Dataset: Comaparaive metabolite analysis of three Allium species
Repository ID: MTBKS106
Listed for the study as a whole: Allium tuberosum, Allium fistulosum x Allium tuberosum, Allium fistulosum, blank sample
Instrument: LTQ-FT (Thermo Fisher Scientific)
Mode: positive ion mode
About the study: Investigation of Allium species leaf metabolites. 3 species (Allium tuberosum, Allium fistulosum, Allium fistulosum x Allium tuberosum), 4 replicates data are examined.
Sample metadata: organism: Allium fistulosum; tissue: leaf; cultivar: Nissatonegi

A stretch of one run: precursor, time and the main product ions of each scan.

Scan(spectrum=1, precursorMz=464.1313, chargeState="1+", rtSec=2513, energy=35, mz_values=[192.9743, 194.1197, 195.0789, 208.1563, 209.0867, 211.0215, 226.1231, 228.9523, 267.2108, 288.3322, 292.1852, 309.2672, 338.9481, 378.6720, 400.1833, 418.2839, 419.7418, 423.1464, 427.4836, 432.2108, 438.3231, 439.7250, 445.4455, 446.2201, 448.3127, 449.0910, 455.0561, 456.5599], intensity_values=[4023, 2112, 9999, 1367, 4170, 2129, 785, 759, 856, 1611, 890, 812, 959, 1459, 1671, 1050, 1107, 1634, 2124, 818, 771, 1387, 4575, 3693, 1377, 1586, 2384, 1071])

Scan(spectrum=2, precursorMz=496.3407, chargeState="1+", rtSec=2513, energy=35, mz_values=[184.1829, 478.2613], intensity_values=[3852, 9999])

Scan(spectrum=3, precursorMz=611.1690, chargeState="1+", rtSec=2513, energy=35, mz_values=[195.0691, 196.2366, 236.2451, 237.1924, 365.2105, 366.2810, 367.3551, 368.2369, 369.2368, 397.2589, 398.2504, 399.2836, 436.3434, 437.2260, 448.2388, 449.2241, 450.2416, 578.3125, 579.3361, 593.3036], intensity_values=[1284, 607, 653, 305, 708, 1246, 431, 581, 693, 4423, 9999, 1167, 560, 1089, 3535, 8505, 1400, 3296, 650, 608])

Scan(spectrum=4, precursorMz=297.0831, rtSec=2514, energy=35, mz_values=[281.0487], intensity_values=[9999])

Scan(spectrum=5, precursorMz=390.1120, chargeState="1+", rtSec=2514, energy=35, mz_values=[164.1559, 178.1249, 189.1554, 202.2400, 253.1178, 265.8398, 269.3309, 297.0941, 303.2012, 307.9334, 309.8550, 313.1313, 321.9048, 330.0872, 341.2238, 344.0906, 349.0582, 353.0323, 354.0227, 358.4187, 361.3253, 362.0013, 366.8375, 371.3805, 372.1617, 372.9418, 375.0644, 381.2434], intensity_values=[2191, 1004, 1379, 1207, 781, 922, 842, 779, 1413, 9999, 962, 1919, 785, 2258, 1160, 4174, 3171, 719, 1374, 1581, 1946, 2544, 1060, 3029, 3447, 1328, 1786, 3662])

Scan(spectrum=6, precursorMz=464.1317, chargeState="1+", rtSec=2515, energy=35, mz_values=[193.1111, 194.1982, 195.1681, 196.1610, 199.1636, 207.1386, 208.1816, 209.0294, 209.9137, 211.1357, 227.1754, 251.1210, 278.1849, 310.8829, 324.7594, 364.1364, 393.4263, 399.8364, 415.2525, 422.4467, 428.2293, 433.3783, 435.2011, 446.3236, 448.9171, 453.7191, 454.4869, 455.8514], intensity_values=[4145, 2527, 9999, 1097, 1186, 2690, 2661, 6674, 1367, 2197, 1105, 1311, 1169, 1104, 1119, 1964, 1020, 1448, 1432, 2712, 3205, 1238, 1322, 8461, 2776, 1072, 1903, 1955])

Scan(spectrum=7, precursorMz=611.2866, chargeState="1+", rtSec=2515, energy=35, mz_values=[195.0442, 196.0648, 236.1553, 237.1199, 365.2249, 366.2068, 367.2459, 368.2461, 369.2097, 397.2260, 398.2321, 399.2409, 436.3314, 437.2453, 448.2132, 449.2189, 450.2119, 578.2331, 579.2457, 592.2598, 593.2806], intensity_values=[1512, 575, 591, 465, 552, 1227, 414, 532, 946, 4751, 9999, 1626, 861, 1254, 4289, 9511, 1882, 3269, 978, 418, 422])

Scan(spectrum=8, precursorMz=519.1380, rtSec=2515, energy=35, mz_values=[264.9932, 278.9471, 279.9200, 281.0842, 295.0571, 295.9464, 296.9344, 298.8851, 371.1594, 414.9650, 477.9448, 500.3823, 501.0912, 502.9415, 504.0594], intensity_values=[373, 639, 419, 9926, 804, 502, 1166, 428, 400, 701, 312, 554, 1811, 9999, 3054])

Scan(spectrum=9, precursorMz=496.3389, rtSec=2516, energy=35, mz_values=[184.1566, 478.3506], intensity_values=[3071, 9999])

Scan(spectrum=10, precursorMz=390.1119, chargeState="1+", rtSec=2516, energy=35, mz_values=[164.1624, 165.1559, 214.2225, 235.2279, 252.0099, 269.1399, 275.2487, 306.7360, 308.0434, 311.2616, 314.2782, 322.1225, 330.2404, 334.8832, 336.0484, 346.2448, 347.0085, 348.1118, 349.1163, 358.2212, 360.3113, 361.3501, 371.2317, 371.8545, 374.8036, 375.8680, 378.3870, 382.0911], intensity_values=[4826, 3930, 1341, 1616, 1560, 1366, 2143, 3610, 9999, 3840, 1694, 5971, 2837, 2514, 2296, 2934, 4934, 1505, 3183, 1337, 2746, 1916, 7172, 3278, 4099, 4194, 1527, 3506])

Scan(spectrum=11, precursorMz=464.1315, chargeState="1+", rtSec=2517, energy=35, mz_values=[193.0828, 194.1044, 195.0891, 196.0734, 208.0886, 209.0224, 210.0034, 210.9850, 227.0644, 287.2896, 353.2347, 356.1677, 374.3200, 380.7039, 396.6633, 404.8773, 415.4092, 418.3541, 420.9816, 427.1885, 428.0619, 432.4495, 445.4371, 446.3710, 448.2031, 449.0395, 454.5483, 460.8977], intensity_values=[3776, 2927, 7343, 1549, 2088, 7558, 1999, 2551, 1825, 1595, 1171, 1583, 2035, 1426, 1236, 1998, 2917, 1113, 1199, 1525, 2566, 1410, 2319, 9999, 1769, 2066, 3186, 1316])

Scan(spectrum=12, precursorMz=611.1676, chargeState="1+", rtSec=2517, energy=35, mz_values=[195.0517, 196.0954, 236.1939, 237.1533, 365.2395, 366.2427, 367.1778, 368.2315, 369.1942, 397.2103, 398.2543, 399.2620, 435.2007, 436.2236, 437.1797, 448.2220, 449.2303, 450.3127, 577.5109, 578.2641, 579.3268, 592.3227, 593.3261], intensity_values=[1390, 748, 595, 377, 645, 1075, 325, 716, 986, 4443, 9999, 1539, 304, 556, 1423, 4516, 9540, 1815, 412, 3286, 680, 419, 559])

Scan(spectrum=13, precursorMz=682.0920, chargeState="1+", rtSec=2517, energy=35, mz_values=[410.9793, 427.0132, 441.9039, 516.0165, 664.0961], intensity_values=[366, 4299, 9999, 2036, 2191])

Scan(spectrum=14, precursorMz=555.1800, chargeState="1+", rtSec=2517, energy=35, mz_values=[407.3177, 427.0624, 428.0546, 457.7300, 467.0847, 469.2059, 482.1489, 490.4036, 497.8163, 498.8986, 505.9004, 508.9409, 511.1536, 516.6655, 519.2195, 525.6156, 531.4761, 534.4224, 536.2712, 537.2224, 538.3651, 539.9557, 543.3329, 544.1435, 545.3253, 546.4941, 547.6597, 548.5226], intensity_values=[5048, 2370, 1963, 2119, 8847, 2595, 5810, 1776, 1557, 1597, 1662, 2389, 3108, 1703, 9174, 1792, 1798, 7304, 4643, 4353, 9999, 4148, 1670, 2497, 1639, 1926, 2629, 9540])

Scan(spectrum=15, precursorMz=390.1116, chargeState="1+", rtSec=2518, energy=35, mz_values=[137.1756, 149.1589, 164.2155, 166.1807, 208.2383, 235.1630, 293.1319, 297.1544, 298.1875, 307.9037, 316.7704, 321.9868, 332.2758, 334.0014, 343.6807, 348.6907, 349.3654, 354.6743, 357.0646, 362.0630, 366.6699, 368.8122, 371.2422, 372.1523, 372.9932, 374.1213, 374.8590, 375.8531], intensity_values=[835, 690, 1233, 778, 715, 693, 1103, 1494, 1344, 9999, 843, 3454, 882, 651, 1216, 1520, 1887, 1922, 1927, 798, 682, 1566, 2212, 6518, 852, 1537, 2844, 1832])

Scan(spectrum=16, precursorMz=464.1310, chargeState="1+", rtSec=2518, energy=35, mz_values=[193.1851, 193.9889, 195.0271, 196.0630, 207.1991, 208.0832, 209.1020, 209.9514, 210.9878, 212.9755, 226.9449, 254.2521, 287.1943, 330.9717, 334.2283, 368.1509, 370.8226, 419.1348, 420.0907, 423.2824, 428.2554, 433.1945, 435.7280, 436.5297, 442.7642, 445.3600, 446.3637, 449.0724], intensity_values=[1828, 1846, 9999, 1529, 1346, 1205, 8119, 1177, 2107, 1368, 676, 662, 1087, 720, 806, 734, 933, 1174, 713, 638, 1426, 1269, 1078, 671, 888, 1747, 6030, 1269])

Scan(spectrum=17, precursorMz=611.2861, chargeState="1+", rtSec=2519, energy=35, mz_values=[195.1568, 196.1497, 236.1226, 365.3655, 366.2582, 367.1877, 368.1962, 369.2316, 397.2034, 398.2230, 399.2279, 435.2800, 436.2067, 437.1267, 438.2156, 448.1547, 449.2120, 450.3195, 578.1725, 579.2313, 592.2411, 593.3405], intensity_values=[1120, 623, 522, 568, 970, 320, 441, 818, 4106, 9828, 1898, 308, 600, 1439, 311, 4138, 9999, 1961, 3078, 994, 335, 526])

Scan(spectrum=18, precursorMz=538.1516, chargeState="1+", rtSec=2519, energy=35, mz_values=[282.2454, 366.4023, 370.1721, 402.8695, 404.0787, 409.4877, 441.6659, 443.8508, 469.8983, 471.9651, 479.2012, 481.2984, 484.5178, 492.1356, 495.3155, 496.9460, 502.1539, 503.1856, 505.5760, 506.4193, 507.2476, 510.4241, 517.1541, 519.3734, 520.2822, 521.3785, 523.4977, 529.6815], intensity_values=[4411, 1786, 1643, 1465, 2274, 1514, 1662, 1456, 4685, 2335, 1766, 3115, 1916, 3095, 3049, 3191, 3515, 3125, 2113, 1949, 3142, 5493, 3393, 9999, 8178, 6611, 1793, 5537])

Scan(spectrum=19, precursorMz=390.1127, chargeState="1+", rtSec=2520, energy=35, mz_values=[137.0765, 152.9226, 164.0773, 165.1515, 251.0134, 288.0931, 298.1031, 300.9962, 308.0208, 322.0651, 330.2770, 343.3470, 344.0117, 345.0502, 346.3113, 347.2403, 349.0565, 353.2688, 354.3791, 357.2277, 362.0520, 366.1361, 371.2164, 372.2378, 373.8728, 374.8438, 375.9870, 382.3378], intensity_values=[983, 1019, 1531, 1921, 811, 625, 537, 938, 9999, 1582, 1632, 927, 960, 619, 732, 677, 3230, 826, 2038, 595, 935, 673, 2788, 4585, 737, 951, 1374, 566])

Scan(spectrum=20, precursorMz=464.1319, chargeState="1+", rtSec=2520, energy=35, mz_values=[145.0966, 193.1378, 194.0194, 195.1022, 208.1832, 209.0870, 210.0960, 211.0090, 236.0446, 282.2028, 288.2191, 337.0940, 349.3812, 365.2784, 366.0912, 372.1064, 382.1324, 392.3481, 397.7746, 418.2227, 421.3976, 429.8625, 440.9572, 445.4258, 446.2236, 448.3808, 450.1286, 454.4544], intensity_values=[814, 5024, 4948, 6664, 3772, 7934, 908, 2174, 1019, 1144, 897, 1250, 970, 2103, 827, 1269, 971, 1449, 1041, 2600, 2832, 1222, 1249, 9999, 9315, 1382, 1000, 1881])

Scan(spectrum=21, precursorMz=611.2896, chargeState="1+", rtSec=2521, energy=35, mz_values=[174.1114, 195.0907, 196.1951, 236.2466, 237.2114, 365.2625, 366.2716, 367.3839, 368.2741, 369.2394, 397.3130, 398.2880, 399.2288, 435.2287, 436.2167, 437.2007, 448.2404, 449.2425, 450.2277, 578.2333, 579.4219, 592.2690, 593.1823], intensity_values=[310, 1490, 652, 530, 395, 553, 1334, 410, 617, 1005, 4594, 9813, 1704, 305, 624, 1616, 4553, 9999, 1776, 3540, 821, 391, 520])

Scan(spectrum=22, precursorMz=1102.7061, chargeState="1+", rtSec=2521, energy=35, mz_values=[339.3738, 340.2711, 392.3705, 485.2520, 486.2857, 487.2906, 504.2925, 536.1437, 598.3798, 607.3695, 608.3810, 633.1449, 647.2738, 648.3625, 665.2682, 666.3163, 860.4462, 874.8210, 875.6890, 891.4333, 892.4364, 893.4205, 971.4875, 989.6370, 1043.5872, 1044.4539, 1083.8842, 1084.6676], intensity_values=[680, 358, 402, 2153, 2247, 693, 831, 331, 412, 960, 586, 533, 3269, 3034, 9872, 9999, 381, 354, 377, 489, 1495, 828, 520, 860, 395, 2141, 1176, 4040])

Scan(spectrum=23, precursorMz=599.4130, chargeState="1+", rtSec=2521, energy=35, mz_values=[181.0826, 183.1402, 203.1804, 207.1702, 209.1655, 211.2010, 221.1610, 239.2411, 247.2040, 287.2570, 289.3254, 299.2561, 335.1526, 359.3422, 365.3460, 373.2968, 387.2471, 391.2944, 419.3023, 425.4316, 427.2806, 441.3712, 467.1201, 507.2996, 525.4697, 543.4032, 563.3742, 581.3530], intensity_values=[405, 869, 1376, 765, 520, 832, 9999, 458, 729, 1060, 414, 1179, 574, 549, 1402, 620, 610, 3454, 1173, 400, 2331, 613, 585, 4909, 804, 659, 992, 5844])

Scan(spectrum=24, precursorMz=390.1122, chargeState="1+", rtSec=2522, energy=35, mz_values=[136.1383, 136.9857, 164.1793, 165.0341, 166.1993, 178.0455, 227.1651, 229.1087, 290.9963, 292.9884, 297.7722, 304.7623, 308.0824, 315.7211, 318.2698, 321.9915, 325.0621, 334.1375, 342.7256, 344.9105, 349.0458, 353.0716, 354.2298, 372.3840, 374.3922, 375.1201, 376.2787, 381.4648], intensity_values=[1658, 749, 1942, 2783, 512, 887, 525, 713, 1400, 777, 1538, 773, 9999, 534, 647, 2212, 541, 1582, 803, 687, 4502, 1028, 1514, 7548, 734, 2854, 1187, 1348])

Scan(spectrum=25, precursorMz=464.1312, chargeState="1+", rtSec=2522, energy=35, mz_values=[192.8708, 194.0995, 195.1344, 207.1849, 208.0571, 209.0808, 210.0489, 211.2427, 213.2214, 227.0748, 233.1803, 235.2287, 238.8383, 377.2029, 400.9605, 418.6627, 420.1957, 421.3011, 423.0493, 428.1427, 431.9937, 435.2132, 445.3291, 446.4106, 447.4206, 449.1342, 454.7592, 455.3674], intensity_values=[2976, 3855, 9999, 1990, 2281, 6943, 2378, 2220, 1025, 1749, 1095, 1108, 999, 1091, 1525, 2905, 1765, 1059, 1920, 1352, 1339, 1471, 8979, 9159, 1137, 4016, 1618, 1739])

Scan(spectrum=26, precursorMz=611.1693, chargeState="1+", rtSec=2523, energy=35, mz_values=[195.2244, 196.1055, 224.1796, 236.1712, 365.2814, 366.2098, 367.2853, 368.1831, 369.2405, 397.2650, 398.2093, 399.2946, 435.2515, 436.3334, 437.1938, 448.1650, 449.1941, 450.2733, 577.5866, 578.2922, 579.2731, 592.2653, 593.2717], intensity_values=[1159, 516, 313, 566, 606, 1130, 359, 656, 820, 4116, 9999, 1606, 442, 929, 1266, 4299, 9701, 1821, 362, 2600, 597, 408, 337])

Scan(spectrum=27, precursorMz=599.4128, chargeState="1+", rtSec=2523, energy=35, mz_values=[183.2120, 195.1903, 203.2096, 207.1816, 221.1717, 229.1670, 237.2986, 247.2642, 281.3136, 287.3065, 299.2754, 313.2947, 335.2583, 365.3929, 387.2314, 391.2674, 401.2224, 415.2796, 419.2563, 426.8348, 427.4488, 441.3369, 453.2302, 507.2593, 525.3388, 543.4008, 563.2926, 581.3045], intensity_values=[416, 349, 1211, 562, 9999, 330, 368, 827, 468, 933, 1219, 402, 364, 600, 374, 3327, 738, 337, 1174, 563, 989, 433, 538, 4445, 951, 503, 820, 4646])

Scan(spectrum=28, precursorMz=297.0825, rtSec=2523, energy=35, mz_values=[281.0434], intensity_values=[9999])

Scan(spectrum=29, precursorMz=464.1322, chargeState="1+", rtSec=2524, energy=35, mz_values=[150.1651, 193.1263, 194.1473, 195.1387, 196.0486, 207.0481, 209.1104, 210.7866, 226.7677, 235.9359, 267.2841, 297.7068, 301.9385, 324.7458, 353.2403, 372.0278, 373.8192, 383.1948, 389.4568, 418.2326, 427.9078, 428.5114, 443.8871, 445.2519, 446.0255, 449.0704, 450.9139, 455.0881], intensity_values=[1149, 8446, 4558, 9999, 3183, 1691, 5082, 5175, 3017, 1149, 1750, 3276, 995, 2993, 1395, 971, 1553, 2622, 2185, 1736, 1077, 1463, 1057, 4716, 3725, 1936, 1109, 969])

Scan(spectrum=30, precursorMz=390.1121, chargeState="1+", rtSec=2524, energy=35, mz_values=[164.1156, 165.1785, 191.9584, 209.1252, 249.1015, 251.0250, 263.0554, 293.2222, 307.9993, 313.3121, 322.1187, 328.2773, 333.9966, 334.9595, 343.1140, 343.9937, 349.2700, 353.3779, 354.1782, 356.1472, 362.3441, 367.1998, 371.3823, 372.4250, 373.9371, 374.9622, 376.1010, 382.7393], intensity_values=[4606, 5380, 1280, 3147, 2179, 2153, 1527, 1943, 9999, 1359, 3315, 1207, 2344, 2142, 2010, 2226, 9721, 1780, 2834, 1854, 1380, 3337, 6850, 7094, 2206, 6928, 2771, 1811])
